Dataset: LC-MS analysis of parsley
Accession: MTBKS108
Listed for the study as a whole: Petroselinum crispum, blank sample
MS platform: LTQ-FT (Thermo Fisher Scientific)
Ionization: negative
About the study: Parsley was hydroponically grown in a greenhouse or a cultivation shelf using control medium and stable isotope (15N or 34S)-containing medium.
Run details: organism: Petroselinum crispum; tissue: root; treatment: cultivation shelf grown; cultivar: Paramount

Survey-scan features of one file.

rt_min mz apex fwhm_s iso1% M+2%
33.62 389.1088 3.0e4 16 15 -
33.62 343.1033 2.6e4 16 16 -
33.62 775.1935 1.5e4 12 31 -
33.66 407.1723 6.9e4 14 25 3
33.66 599.0921 4.9e4 16 22 6
33.66 449.1664 3.6e4 26 19 4
33.69 383.1016 5.1e4 31 16 6
33.69 515.1042 1.6e4 13 24 -
33.73 527.2346 6.3e4 25 24 -
33.77 829.2155 4.6e4 11 39 13
33.77 798.2133 1.3e4 11 - -
33.80 872.2467 1.8e4 25 - -
33.88 525.2191 1.5e4 30 - -
34.00 475.1458 4.3e4 16 - -
34.00 679.2089 2.1e4 25 - -
34.00 1039.2788 1.5e4 12 51 -
34.00 907.2359 1.4e4 12 41 -
34.04 934.2465 5.8e4 12 44 12
34.04 833.2359 5.7e4 21 38 10
34.04 802.2049 1.6e4 12 31 -
34.04 513.2188 1.3e4 60 - -
34.04 614.1694 1.2e4 18 - -
34.04 755.2617 1.2e4 16 - -
34.08 503.1408 5.7e4 28 24 -
34.08 599.0925 3.7e4 14 25 -
34.08 889.3337 2.6e4 23 44 -
34.12 903.2770 3.8e4 13 38 15
34.12 934.2825 2.4e4 11 36 -
34.12 457.1351 1.9e4 30 - -
34.12 562.0762 1.5e4 159 - -
34.12 516.9753 1.4e4 154 - -
34.16 508.1309 2.0e4 30 - -
34.16 1013.3146 1.9e4 13 63 -
34.16 579.1568 1.6e4 30 26 -
34.16 881.3288 1.4e4 18 35 -
34.16 977.2783 1.4e4 23 44 -
34.19 531.1356 3.2e4 15 - -
34.19 863.2831 3.1e4 15 46 -
34.19 648.2143 2.4e4 20 27 -
34.19 574.1781 1.2e4 32 33 -
34.30 367.1609 5.4e4 27 13 -
34.30 430.1567 2.0e4 15 12 -
34.30 887.3035 2.0e4 11 42 -
34.30 570.2406 1.4e4 13 - -
34.33 613.1773 5.6e4 27 32 -
34.33 393.1766 4.7e4 16 17 -
34.33 1039.3170 1.9e4 11 50 -
34.37 582.1675 2.3e4 14 21 -
34.37 1183.3604 1.4e4 9 44 -
34.41 417.1403 6.5e4 16 17 -
34.41 463.1458 4.7e4 14 19 -
34.41 503.1773 1.5e4 23 30 -
34.45 695.2401 4.0e4 21 29 7
34.49 525.2193 2.1e4 21 20 -
34.49 717.2243 1.4e4 12 34 -
34.57 539.2346 1.6e4 14 29 -
34.57 963.2990 1.3e4 12 59 -
34.61 534.1286 2.7e4 30 26 -
34.61 502.1567 1.7e4 14 27 -
34.61 677.2867 1.5e4 16 23 -
34.65 362.0728 1.4e4 32 - -
34.69 493.1925 2.1e4 26 - -
34.69 537.1978 1.5e4 19 31 -
34.73 405.0497 2.6e4 16 16 -
34.80 509.2240 1.3e4 14 18 -
34.84 835.2149 5.7e4 11 30 12
34.84 652.1553 1.9e4 11 22 -
34.88 525.1616 2.6e4 30 23 -
34.88 1027.2945 2.4e4 18 51 17
34.88 741.2450 1.7e4 11 30 -
34.88 345.0827 1.5e4 30 16 -
34.88 1145.3229 1.3e4 16 45 -
34.92 593.2086 6.8e4 25 24 7
34.92 847.2880 2.2e4 21 33 -
34.92 429.1402 1.9e4 26 24 -
34.95 583.2033 2.3e4 49 - -
34.95 965.3148 2.3e4 14 41 16
34.95 473.1300 1.6e4 35 - -
34.99 395.1684 1.9e4 23 16 -
34.99 577.1411 1.3e4 26 - -
35.03 437.1665 1.3e4 16 - -
35.07 517.1563 4.5e4 30 25 -
35.07 489.1614 1.5e4 28 - -
35.15 561.1460 6.5e4 14 29 -
35.15 1083.3421 6.3e4 19 53 19
35.15 517.1199 5.5e4 26 - -
35.19 714.2329 2.6e4 26 23 -
35.19 1331.4701 2.2e4 17 67 26
35.23 665.2141 1.5e4 17 - -
35.34 476.2072 3.1e4 19 24 9
35.34 495.1718 2.8e4 25 24 -
35.34 518.1233 1.3e4 26 14 -
35.42 713.2295 7.2e4 26 - -
35.42 579.1931 2.1e4 16 27 -
35.42 285.0615 1.4e4 18 - -
35.46 661.1985 4.1e4 21 29 21
35.46 531.1719 1.7e4 37 26 -
35.50 587.2556 2.0e4 16 22 -
35.50 549.1250 1.6e4 28 26 -
35.50 595.1304 1.3e4 28 - -
